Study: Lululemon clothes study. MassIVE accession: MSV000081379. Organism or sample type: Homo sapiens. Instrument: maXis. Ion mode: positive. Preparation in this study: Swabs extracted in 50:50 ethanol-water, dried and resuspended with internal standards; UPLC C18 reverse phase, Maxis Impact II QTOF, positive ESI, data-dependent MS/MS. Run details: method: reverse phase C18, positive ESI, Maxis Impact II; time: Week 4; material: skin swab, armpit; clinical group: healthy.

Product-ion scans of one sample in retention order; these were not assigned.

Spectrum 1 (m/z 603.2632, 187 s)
* 173.0638/16
* 185.0728/17
* 187.0722/18
* 188.0458/27
* 209.1226/18
* 245.0733/14
* 246.0732/18
* 261.1163/22
* 263.0791/44
* 264.0721/15
* 291.1127/16
* 293.1447/18
* 306.0634/16
* 364.0340/14
* 395.2132/17
* 407.1423/21
* 413.2002/16
* 415.1667/100
* 416.1658/48
* 417.1773/16
* 419.1540/18
* 433.1721/18
* 458.1786/23
* 477.2658/15
* 500.1572/17
* 513.2692/19
* 600.3347/16
* 601.3256/24

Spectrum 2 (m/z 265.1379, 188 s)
* 107.0505/8
* 125.0959/7
* 129.0920/8
* 150.0444/5
* 156.9799/6
* 167.0702/10
* 167.1037/7
* 185.1218/8
* 203.0877/4
* 205.0820/4
* 205.1191/5
* 207.1463/7
* 209.1200/15
* 209.9329/10
* 213.1276/6
* 217.0765/6
* 222.9844/8
* 225.0858/9
* 229.0861/5
* 231.0526/7
* 241.1082/9
* 243.1053/6
* 249.1005/6
* 249.1466/8
* 263.1286/6
* 265.1410/100

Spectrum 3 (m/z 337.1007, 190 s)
* 105.0612/17
* 107.0835/16
* 123.0839/9
* 139.1153/16
* 151.0390/13
* 154.0248/11
* 159.0076/19
* 178.0510/11
* 202.1042/6
* 225.1546/14
* 233.0671/12
* 236.8676/11
* 247.0618/8
* 262.2056/9
* 266.8242/10
* 279.1092/18
* 286.9758/14
* 291.0826/11
* 295.0406/11
* 295.0680/10
* 310.9084/11
* 312.0295/7
* 319.1012/10
* 319.1866/14
* 321.2535/12
* 328.6775/17
* 335.1561/16
* 337.1023/100

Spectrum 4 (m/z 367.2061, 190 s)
* 143.0918/55
* 160.0741/58
* 173.1558/57
* 182.0916/38
* 206.0929/57
* 213.0347/51
* 242.8944/34
* 245.1061/55
* 258.0398/55
* 260.0174/36
* 266.1156/34
* 275.1608/43
* 294.0631/51
* 302.1847/53
* 307.1624/47
* 309.1708/53
* 310.0977/49
* 311.1718/66
* 314.8819/40
* 321.1857/51
* 333.1951/36
* 348.1804/40
* 349.1658/40
* 350.2098/51
* 351.1185/41
* 361.4479/49
* 365.1398/92
* 365.1973/100

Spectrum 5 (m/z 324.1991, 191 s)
* 113.0582/79
* 114.0577/48
* 123.0769/46
* 135.0811/48
* 139.1126/51
* 155.0866/38
* 165.0170/48
* 173.1003/41
* 193.0322/34
* 201.0434/43
* 203.1412/38
* 211.0160/34
* 211.0999/36
* 239.0112/69
* 248.1799/34
* 252.1297/46
* 265.2644/46
* 280.0742/38
* 283.1555/52
* 287.1573/34
* 288.1605/36
* 289.1789/48
* 291.1057/38
* 299.1246/43
* 305.1546/44
* 307.0849/54
* 322.1620/100
* 324.2007/48

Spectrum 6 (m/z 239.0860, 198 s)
* 107.0339/17
* 110.0568/11
* 165.0504/8
* 193.1209/8
* 195.0630/6
* 204.9649/7
* 219.0495/14
* 231.8886/6
* 237.1738/10
* 239.0890/100

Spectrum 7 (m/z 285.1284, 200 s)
* 113.0601/18
* 151.0470/20
* 205.1528/15
* 211.1172/10
* 217.0760/15
* 232.1704/19
* 248.1453/11
* 248.1767/11
* 249.1534/11
* 250.0123/14
* 263.0828/10
* 264.0042/6
* 266.1408/11
* 266.9114/13
* 267.1489/14
* 276.1288/18
* 285.1310/100

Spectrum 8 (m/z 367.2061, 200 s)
* 107.0523/22
* 109.0624/18
* 164.0666/17
* 185.0780/16
* 195.0934/24
* 207.0999/16
* 217.0349/16
* 223.0999/21
* 229.0404/16
* 231.0642/16
* 233.0786/23
* 239.1066/16
* 251.0840/15
* 251.1287/36
* 252.0758/21
* 252.1199/20
* 265.1411/18
* 275.1270/18
* 291.1430/16
* 293.1317/21
* 305.2519/26
* 309.1630/20
* 310.1759/32
* 323.1580/17
* 351.2519/17
* 365.1347/17
* 365.1971/27
* 367.2074/100

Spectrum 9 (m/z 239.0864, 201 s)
* 83.0522/5
* 109.0623/7
* 130.9765/4
* 170.0534/7
* 172.9954/8
* 180.0250/7
* 197.1095/4
* 203.0603/6
* 204.8904/7
* 221.1201/4
* 222.1192/5
* 223.0909/4
* 223.1295/3
* 232.9052/5
* 235.9452/8
* 239.0876/100

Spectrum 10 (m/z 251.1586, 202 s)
* 113.0962/21
* 123.0835/17
* 147.1045/16
* 160.1089/24
* 168.0726/16
* 172.9876/16
* 180.0971/14
* 208.0582/30
* 209.0561/20
* 214.0089/23
* 217.1551/20
* 221.0846/23
* 230.0299/19
* 234.0524/20
* 234.9509/38
* 251.1620/100

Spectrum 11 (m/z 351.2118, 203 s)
* 124.0732/9
* 150.1345/17
* 151.0387/12
* 165.0503/8
* 167.0700/13
* 183.1219/9
* 184.0744/12
* 206.0497/9
* 212.9007/9
* 213.1274/8
* 215.0476/22
* 217.0908/7
* 223.1179/10
* 235.0940/8
* 251.1221/12
* 263.1282/8
* 265.0733/12
* 270.1750/14
* 281.9606/14
* 290.1078/11
* 293.1856/16
* 305.1270/10
* 323.6596/12
* 333.2054/10
* 334.1988/8
* 335.2077/9
* 349.1577/12
* 351.2149/100

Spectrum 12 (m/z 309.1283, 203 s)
* 99.0821/54
* 100.0199/57
* 125.0980/77
* 139.0493/80
* 147.1240/54
* 173.0585/80
* 174.0923/91
* 179.1099/100
* 181.0929/94
* 183.1084/66
* 184.0690/66
* 205.1587/63
* 221.0938/66
* 230.8828/71
* 231.0704/57
* 233.0758/71
* 235.1569/69
* 239.0575/69
* 245.9826/54
* 261.0391/80
* 263.1218/80
* 268.1233/97
* 275.1979/89
* 281.0885/77
* 291.1534/91
* 299.1351/77
* 307.1482/80
* 307.1888/94

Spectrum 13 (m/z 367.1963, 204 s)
* 102.9430/46
* 123.0419/60
* 137.0560/62
* 156.0731/62
* 192.0737/42
* 197.0990/40
* 199.0806/56
* 204.1022/37
* 215.0626/56
* 223.1005/58
* 251.1208/94
* 252.1286/40
* 260.8723/48
* 261.1072/46
* 261.1361/50
* 271.0241/54
* 277.1929/46
* 280.1883/48
* 291.1541/44
* 293.0907/62
* 293.1273/58
* 306.1546/44
* 347.1779/50
* 349.1584/46
* 349.2664/50
* 350.2310/42
* 365.1394/100
* 365.1930/94

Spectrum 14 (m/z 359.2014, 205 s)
* 93.0861/2
* 94.0686/9
* 107.0875/10
* 139.0377/11
* 163.0761/11
* 181.0100/9
* 185.1624/7
* 221.0585/4
* 246.1140/10
* 256.2353/6
* 263.0703/12
* 265.1059/8
* 267.8040/2
* 313.2123/10
* 325.1413/4
* 339.1281/7
* 353.9599/7
* 357.2308/6
* 359.2035/100

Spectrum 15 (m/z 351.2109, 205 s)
* 156.9574/15
* 159.1154/15
* 167.0727/15
* 179.1047/24
* 181.0502/14
* 187.1404/18
* 193.0463/15
* 206.1385/15
* 209.1170/15
* 219.0585/18
* 228.1255/15
* 235.0896/38
* 236.0987/19
* 277.1030/17
* 279.1888/18
* 293.1427/18
* 295.1498/22
* 303.1719/15
* 310.0308/17
* 313.9317/17
* 321.1104/20
* 323.7567/26
* 325.1305/18
* 326.0900/20
* 332.2176/21
* 333.2000/15
* 335.2146/22
* 351.2126/100

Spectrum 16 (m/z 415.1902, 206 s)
* 133.1027/9
* 163.0736/15
* 167.0367/12
* 181.0475/11
* 199.0973/8
* 224.0442/8
* 228.1375/8
* 239.0885/9
* 241.0849/11
* 261.1037/11
* 272.0608/11
* 274.1374/8
* 278.0353/8
* 285.0995/13
* 293.0358/10
* 296.0606/8
* 311.1258/15
* 317.9919/8
* 334.1333/10
* 336.0471/9
* 378.1048/10
* 380.2260/8
* 384.4548/8
* 386.2179/12
* 404.8033/11
* 408.0995/9
* 413.2183/38
* 415.1920/100

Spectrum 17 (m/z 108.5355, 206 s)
* 87.0039/19
* 98.5121/100

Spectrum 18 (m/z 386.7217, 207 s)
* 109.0666/69
* 118.0566/59
* 163.0277/74
* 175.0737/92
* 207.0571/100
* 213.1312/72
* 214.1286/77
* 217.0761/56
* 217.1025/90
* 223.1803/54
* 234.1197/69
* 239.1437/56
* 252.0777/62
* 259.1492/82
* 261.1288/56
* 277.0980/77
* 281.1552/92
* 283.1657/67
* 285.1127/82
* 287.0528/64
* 291.1024/74
* 292.9026/100
* 321.1372/79
* 349.1725/64
* 365.1366/85
* 378.1780/85
* 384.0562/85
* 385.0873/62

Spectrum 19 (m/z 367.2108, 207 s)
* 89.0635/36
* 123.0417/27
* 137.0580/29
* 181.0490/24
* 196.1352/21
* 205.1330/19
* 213.1360/23
* 224.1006/29
* 224.2288/29
* 239.0636/29
* 245.1087/34
* 253.1490/27
* 261.1967/25
* 265.0959/29
* 265.1446/21
* 283.1523/23
* 307.1723/21
* 309.0144/20
* 309.1651/29
* 319.1839/23
* 331.1836/20
* 342.1048/32
* 349.1614/26
* 363.2061/20
* 365.1324/28
* 365.1616/39
* 365.1937/36
* 367.2090/100

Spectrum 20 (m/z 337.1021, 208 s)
* 95.0504/18
* 139.0517/14
* 142.0453/24
* 162.0908/10
* 176.0977/11
* 181.0421/16
* 184.0961/16
* 215.1294/15
* 222.0746/18
* 235.1326/11
* 236.0312/13
* 237.1370/21
* 256.8795/19
* 258.1994/18
* 264.0530/15
* 266.9345/15
* 279.1587/10
* 297.0653/8
* 301.1846/9
* 319.2004/12
* 320.1546/12
* 321.1602/14
* 326.1438/22
* 335.1432/12
* 335.1801/39
* 337.1062/100

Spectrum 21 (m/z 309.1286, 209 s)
* 95.0504/16
* 97.0626/12
* 99.0484/16
* 107.0895/11
* 140.9840/13
* 156.0729/18
* 171.1123/18
* 175.0527/23
* 178.0747/16
* 183.0438/11
* 188.9728/20
* 191.0343/13
* 194.0880/20
* 195.0853/17
* 215.1411/21
* 223.0764/18
* 227.1609/15
* 232.1434/14
* 247.0864/13
* 247.1365/13
* 249.1411/15
* 249.9968/18
* 252.1268/20
* 259.0321/17
* 293.1755/15
* 295.1942/13
* 307.1829/13
* 309.1331/100

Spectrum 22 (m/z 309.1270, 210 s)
* 99.0483/11
* 111.0786/10
* 117.0892/13
* 119.0845/11
* 122.9974/12
* 123.0836/15
* 133.1002/15
* 143.1033/22
* 145.0971/11
* 147.1167/10
* 155.0767/12
* 155.1064/18
* 165.0656/17
* 167.0751/11
* 210.0999/27
* 238.9927/16
* 245.0463/10
* 247.1645/11
* 251.1693/12
* 256.9463/8
* 258.0840/9
* 271.0791/14
* 272.8164/10
* 284.1517/19
* 291.0921/9
* 293.1207/11
* 307.1537/12
* 309.1297/100

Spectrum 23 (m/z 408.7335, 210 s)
* 95.0483/44
* 99.0444/45
* 147.1167/45
* 187.1048/39
* 213.1011/35
* 219.0876/47
* 233.0300/35
* 233.1182/40
* 236.0310/38
* 251.1283/35
* 259.1505/47
* 275.1436/43
* 281.1551/61
* 283.1689/38
* 289.0807/39
* 303.1704/57
* 327.2269/39
* 349.1841/35
* 357.0873/38
* 362.1592/38
* 369.0207/35
* 370.6790/38
* 371.0587/47
* 376.0663/52
* 382.8394/35
* 400.2161/40
* 403.2376/35
* 407.2056/100

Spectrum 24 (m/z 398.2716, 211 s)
* 99.0504/15
* 103.0776/30
* 124.0466/14
* 129.0885/16
* 133.0658/18
* 140.9863/15
* 147.0781/13
* 147.1040/43
* 173.1135/15
* 177.1144/13
* 189.1233/15
* 195.0963/15
* 197.1042/15
* 205.1188/13
* 217.1378/15
* 239.0945/13
* 239.1519/19
* 243.0274/13
* 249.1158/15
* 337.2198/14
* 338.1053/15
* 355.2646/16
* 356.1210/17
* 363.0885/15
* 376.6692/15
* 395.7072/14
* 396.1997/14
* 398.2747/100

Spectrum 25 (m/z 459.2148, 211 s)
* 86.0960/6
* 158.1120/11
* 165.0478/6
* 181.1170/9
* 209.1370/8
* 220.1059/8
* 222.9900/8
* 223.0614/8
* 229.0768/7
* 232.0857/11
* 233.0788/10
* 237.0327/9
* 254.8725/9
* 276.8874/6
* 282.9010/6
* 309.1335/7
* 325.1805/8
* 327.2019/8
* 372.0761/8
* 377.2066/7
* 397.2197/6
* 400.1495/6
* 413.1880/10
* 423.1612/7
* 431.2245/8
* 432.0809/7
* 457.2554/25
* 459.2202/100

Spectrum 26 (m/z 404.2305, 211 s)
* 95.0503/43
* 118.0004/48
* 148.0676/53
* 163.0811/38
* 185.1134/35
* 203.1300/40
* 211.0305/45
* 213.1361/33
* 225.0885/38
* 228.1734/37
* 233.0758/43
* 249.1158/40
* 257.0773/35
* 281.1118/45
* 307.1549/33
* 310.8937/37
* 313.1698/38
* 319.1576/43
* 324.9938/33
* 325.0189/37
* 345.1393/52
* 357.1251/40
* 361.1217/33
* 366.1191/63
* 368.2600/35
* 385.2719/43
* 389.1741/42
* 404.2295/100

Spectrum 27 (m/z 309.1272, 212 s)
* 105.0672/13
* 107.1060/5
* 114.0642/20
* 115.0767/16
* 130.0780/10
* 133.0635/13
* 137.0650/25
* 141.0927/17
* 157.0047/12
* 183.1004/20
* 184.0744/12
* 190.9627/22
* 193.1347/13
* 207.1374/17
* 227.0978/12
* 232.1069/8
* 233.2004/18
* 275.0876/9
* 275.2032/13
* 277.0962/8
* 290.1824/17
* 291.0889/10
* 291.1840/6
* 300.1727/15
* 301.1431/17
* 305.6768/12
* 307.1514/13
* 309.1306/100

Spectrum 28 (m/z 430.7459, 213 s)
* 89.0675/62
* 133.0824/52
* 165.0326/56
* 177.1087/49
* 181.0472/46
* 189.1125/37
* 190.0997/37
* 199.1366/41
* 213.1205/48
* 233.0979/67
* 239.0947/41
* 239.1435/46
* 239.1840/52
* 261.0876/54
* 276.0896/40
* 279.0291/38
* 281.1522/100
* 283.1872/38
* 286.1125/46
* 295.1909/49
* 303.1719/40
* 325.1270/41
* 325.1593/43
* 325.1880/38
* 327.1975/44
* 341.0378/40
* 412.2215/52
* 414.2051/43

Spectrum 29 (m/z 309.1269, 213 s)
* 107.0875/20
* 119.0847/25
* 137.1025/14
* 148.9851/17
* 162.0225/19
* 162.0428/15
* 162.0909/21
* 177.0584/22
* 191.1831/17
* 193.1542/15
* 221.1236/19
* 229.0710/18
* 231.1736/15
* 245.1464/17
* 247.0865/16
* 249.1381/13
* 250.1954/17
* 265.0995/13
* 268.0666/18
* 271.0861/19
* 273.2182/19
* 286.0774/14
* 287.0703/18
* 291.1231/13
* 291.2013/18
* 293.2109/13
* 307.1133/14
* 309.1312/100

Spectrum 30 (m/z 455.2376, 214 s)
* 91.0549/12
* 133.0849/12
* 227.0620/14
* 237.1096/11
* 239.0861/14
* 251.0909/11
* 255.1368/11
* 266.2161/12
* 283.1761/10
* 284.1881/11
* 284.3234/15
* 287.1410/12
* 301.0709/11
* 301.1434/11
* 306.1649/11
* 332.1923/10
* 366.9851/12
* 393.1171/10
* 393.2122/20
* 435.2249/16
* 437.0174/12
* 437.2434/14
* 452.2439/15
* 452.2704/12
* 452.7379/20
* 453.2110/11
* 453.2803/61
* 455.2431/100

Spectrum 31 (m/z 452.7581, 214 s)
* 89.0592/28
* 133.0407/37
* 133.0853/38
* 149.0581/26
* 177.1176/29
* 178.9982/32
* 179.0435/33
* 195.0366/28
* 208.0414/26
* 221.1326/37
* 239.0922/29
* 279.1357/31
* 281.1523/28
* 284.1656/25
* 297.1514/28
* 303.1650/56
* 309.1689/27
* 310.1642/30
* 311.1084/26
* 339.1122/27
* 347.1924/31
* 348.1876/37
* 375.2062/30
* 383.7798/46
* 389.2296/31
* 435.2765/100
* 444.2284/29
* 451.2222/79

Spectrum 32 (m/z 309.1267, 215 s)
* 85.0314/100
* 96.0920/57
* 135.1022/94
* 136.0784/83
* 144.0103/80
* 151.0952/74
* 154.8984/80
* 191.1088/80
* 207.0574/69
* 217.0500/66
* 221.1562/69
* 235.0961/91
* 246.0672/57
* 246.9959/86
* 247.0866/74
* 249.1476/69
* 255.1718/66
* 265.0898/80
* 266.9477/71
* 269.0440/66
* 275.1969/71
* 276.0797/83
* 292.2320/60
* 293.0827/89
* 294.2201/100
* 307.1657/54
* 307.1902/69
* 307.2670/91

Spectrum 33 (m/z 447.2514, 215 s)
* 89.0592/4
* 111.0808/3
* 135.1137/3
* 169.1202/4
* 181.0477/4
* 182.0618/3
* 197.0987/4
* 233.0750/6
* 233.1063/4
* 239.0861/11
* 273.0964/4
* 273.1260/3
* 288.0831/3
* 319.2396/4
* 338.1056/3
* 352.0927/3
* 353.9898/3
* 365.1369/3
* 370.1352/4
* 383.2296/4
* 400.1176/3
* 402.1631/3
* 405.2153/6
* 406.2309/3
* 411.3202/3
* 424.8633/4
* 445.1394/4
* 447.2568/100

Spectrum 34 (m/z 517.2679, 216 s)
* 123.0396/17
* 178.1518/20
* 215.1470/15
* 217.1115/20
* 227.1240/17
* 233.0820/15
* 235.1296/16
* 238.1471/17
* 252.0699/24
* 256.0568/17
* 261.0650/20
* 298.2301/21
* 307.1300/17
* 324.9725/15
* 351.2226/19
* 355.1861/17
* 359.8628/24
* 379.0773/17
* 396.4248/20
* 403.1581/16
* 457.6888/20
* 466.2579/22
* 474.1431/17
* 483.2669/17
* 491.2940/21
* 507.5063/22
* 509.4821/23
* 517.2699/100

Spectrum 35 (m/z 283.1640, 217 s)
* 107.0503/100
* 108.0520/15
* 109.0230/16
* 111.1186/16
* 129.0783/14
* 135.1159/14
* 137.0884/12
* 154.0616/12
* 171.1149/15
* 178.1437/17
* 189.1254/25
* 190.1298/12
* 193.0821/9
* 222.1077/15
* 237.0818/15
* 238.2207/9
* 249.1033/16
* 260.0619/15
* 265.1428/23
* 267.2729/13
* 271.0858/12
* 272.0638/19
* 277.0730/12
* 283.1667/65

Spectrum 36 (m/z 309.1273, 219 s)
* 109.0520/19
* 112.0504/6
* 115.1130/16
* 143.9360/7
* 162.0146/10
* 192.1368/10
* 198.9650/10
* 211.0912/6
* 215.1030/16
* 223.0791/9
* 233.1517/18
* 233.1851/11
* 238.0670/16
* 251.0873/16
* 251.1630/12
* 274.1865/11
* 290.0737/11
* 290.1280/15
* 291.1091/19
* 293.1548/11
* 293.2094/10
* 301.0738/24
* 307.1486/15
* 307.1722/18
* 309.1304/100

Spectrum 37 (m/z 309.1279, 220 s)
* 83.0868/23
* 125.1001/27
* 135.0834/25
* 137.0533/18
* 137.0953/15
* 147.1022/45
* 147.1191/19
* 165.0553/15
* 165.1244/23
* 179.0511/11
* 191.1277/15
* 199.0717/13
* 237.1767/17
* 247.0486/12
* 249.1597/18
* 251.1283/19
* 255.0950/15
* 273.1520/17
* 279.0553/17
* 281.9303/15
* 290.1483/16
* 291.2008/19
* 293.2161/13
* 302.1321/15
* 307.1408/13
* 309.1294/100

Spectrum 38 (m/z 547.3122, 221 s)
* 177.0873/8
* 197.1712/10
* 199.1110/8
* 204.0847/12
* 220.1383/9
* 229.0586/8
* 231.1399/12
* 238.1038/8
* 249.0780/9
* 260.1452/11
* 261.1296/11
* 299.8621/15
* 307.0884/9
* 314.1113/9
* 317.1823/9
* 337.1071/18
* 385.0598/9
* 393.2033/11
* 409.1859/10
* 420.3921/9
* 484.1292/9
* 512.8223/9
* 527.0899/10
* 542.9909/12
* 545.2613/9
* 545.3021/32
* 545.7994/17
* 547.3173/100

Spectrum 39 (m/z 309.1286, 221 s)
* 101.0662/23
* 117.0397/21
* 147.1021/37
* 155.1089/17
* 157.1019/19
* 178.0851/20
* 179.0538/17
* 180.1373/17
* 181.1223/17
* 190.1187/19
* 191.1333/21
* 205.1215/14
* 221.0611/19
* 224.2466/14
* 245.1118/23
* 246.0105/12
* 262.0760/17
* 262.2182/27
* 265.0958/31
* 289.8973/17
* 290.2105/30
* 290.9222/18
* 291.2076/11
* 292.9809/20
* 306.3699/9
* 307.1723/20
* 309.1313/100

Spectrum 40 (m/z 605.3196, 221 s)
* 141.1045/7
* 169.0138/7
* 180.0866/9
* 181.0513/9
* 194.0878/7
* 225.0734/6
* 236.1106/6
* 249.1063/7
* 256.9942/6
* 287.1450/10
* 288.1537/7
* 291.1227/9
* 299.8863/7
* 305.1581/22
* 310.9568/6
* 347.1844/6
* 352.2268/7
* 357.1249/8
* 363.1832/7
* 447.2724/6
* 470.2219/6
* 473.2511/13
* 524.2636/7
* 549.2690/7
* 592.4945/7
* 593.3286/6
* 596.4761/6
* 605.3254/100

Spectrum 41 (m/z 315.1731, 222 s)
* 95.0833/22
* 105.0376/34
* 106.0369/23
* 121.1097/20
* 130.0461/17
* 133.0672/30
* 149.0627/74
* 170.0951/18
* 181.0580/18
* 191.1002/25
* 200.1042/19
* 203.0759/22
* 211.0724/20
* 213.0459/25
* 219.0906/32
* 230.1056/20
* 241.8892/18
* 254.1290/24
* 256.1935/25
* 272.0866/25
* 273.0730/21
* 277.1225/23
* 279.0221/19
* 283.0952/30
* 296.1601/33
* 297.1234/24
* 304.6747/29
* 315.1774/100

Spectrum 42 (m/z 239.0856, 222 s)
* 139.0069/73
* 163.0734/76
* 198.0867/100
* 200.0451/85
* 203.1157/70
* 221.1647/91
* 223.0831/94

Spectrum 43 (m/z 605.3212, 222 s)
* 135.1020/7
* 139.0492/7
* 141.1069/7
* 183.0437/7
* 209.0678/8
* 229.1129/7
* 231.1400/8
* 233.0970/8
* 251.1252/8
* 263.0862/7
* 275.0677/8
* 291.1261/7
* 298.1313/7
* 305.1574/16
* 323.1796/9
* 365.1925/7
* 387.2670/9
* 401.1290/8
* 515.6675/7
* 521.6406/8
* 527.0123/7
* 554.9264/8
* 559.7312/8
* 567.3093/13
* 580.7307/7
* 599.2371/7
* 601.4133/8
* 605.3240/100

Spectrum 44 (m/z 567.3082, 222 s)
* 104.0754/69
* 133.0842/100
* 167.0828/52
* 178.0028/57
* 184.0690/69
* 191.1498/69
* 210.0826/50
* 213.0575/54
* 214.0586/56
* 223.0940/50
* 239.0820/61
* 257.0581/50
* 283.1690/98
* 287.1540/54
* 332.3951/81
* 351.2147/54
* 361.1670/54
* 365.2317/57
* 387.2396/61
* 392.1813/52
* 407.2305/67
* 453.2173/56
* 457.1985/52
* 513.2916/52
* 564.3085/59
* 564.8433/52
* 565.2779/72
* 565.3108/72

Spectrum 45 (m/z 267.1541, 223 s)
* 84.0681/33
* 148.1063/16
* 173.0925/23
* 179.0352/17
* 195.1046/14
* 197.1377/21
* 207.1860/8
* 209.9730/19
* 213.0895/27
* 220.0999/17
* 224.1989/18
* 235.1355/19
* 243.9751/19
* 248.9398/19
* 249.1409/18
* 249.1661/21
* 250.1510/23
* 267.1529/100

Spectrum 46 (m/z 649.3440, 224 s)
* 153.0524/58
* 161.0959/76
* 207.0285/52
* 207.1059/78
* 235.1295/62
* 257.0711/64
* 261.0875/68
* 275.8446/52
* 312.1135/56
* 331.1743/60
* 333.1619/68
* 335.2085/56
* 336.1784/54
* 337.1102/64
* 349.1799/100
* 365.1787/58
* 367.1412/72
* 369.1588/84
* 376.1053/58
* 425.8982/60
* 443.1500/54
* 477.1746/64
* 487.3029/62
* 531.9434/54
* 566.9113/74
* 583.2293/56
* 615.7689/58
* 629.3837/54

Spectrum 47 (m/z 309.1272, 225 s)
* 98.0954/25
* 99.0504/20
* 107.0854/22
* 109.0667/16
* 123.0837/20
* 169.1098/18
* 173.1267/20
* 175.1555/20
* 187.1213/16
* 206.1298/15
* 209.1544/23
* 211.1723/42
* 213.0868/24
* 235.1693/16
* 246.1889/14
* 248.1551/16
* 255.1589/20
* 257.0711/20
* 263.1251/27
* 266.1055/17
* 273.1805/17
* 283.9170/20
* 287.0598/19
* 291.1672/17
* 291.1978/14
* 307.1335/21
* 307.1441/17
* 309.1311/100

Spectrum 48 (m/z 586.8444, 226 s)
* 103.0811/63
* 133.0820/38
* 159.1028/38
* 177.1102/100
* 187.0668/48
* 209.0824/35
* 239.1438/35
* 247.0865/38
* 261.1358/37
* 278.8627/62
* 283.9372/55
* 305.1062/34
* 307.0713/45
* 309.0987/43
* 313.1805/35
* 323.1298/35
* 325.1125/35
* 328.2043/38
* 354.2259/46
* 438.0044/40
* 447.0995/37
* 459.2707/42
* 466.2364/38
* 509.1765/37
* 512.2233/48
* 512.3675/46
* 578.3389/40
* 583.3640/40

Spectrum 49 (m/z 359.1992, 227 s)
* 94.0357/11
* 127.0321/9
* 139.0399/11
* 162.0198/7
* 181.0555/7
* 184.0799/7
* 185.0783/10
* 213.1129/8
* 217.0984/6
* 224.9362/7
* 241.1807/6
* 246.0670/8
* 252.0540/8
* 254.0466/6
* 274.1339/6
* 289.9179/7
* 290.1248/8
* 303.1648/10
* 323.1762/7
* 325.1878/15
* 325.2201/8
* 329.1465/7
* 339.0765/8
* 340.2289/8
* 343.1698/6
* 346.0427/7
* 357.2343/10
* 359.2037/100

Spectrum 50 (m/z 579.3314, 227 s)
* 177.0530/5
* 180.0760/5
* 199.0803/8
* 201.1142/5
* 258.1098/6
* 259.1443/9
* 261.1260/6
* 265.1317/5
* 286.1696/5
* 305.1723/7
* 315.1182/6
* 320.1831/6
* 338.9592/6
* 345.1320/5
* 347.0696/6
* 351.2187/6
* 363.2062/6
* 367.1946/5
* 381.2166/6
* 390.3537/6
* 398.8430/6
* 415.1091/7
* 452.1625/5
* 458.8311/8
* 459.8853/7
* 569.1420/11
* 576.8359/6
* 579.3344/100

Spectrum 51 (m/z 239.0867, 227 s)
* 95.0931/15
* 126.0598/15
* 163.0760/16
* 165.0913/13
* 172.9931/33
* 223.0853/15
* 239.0863/100
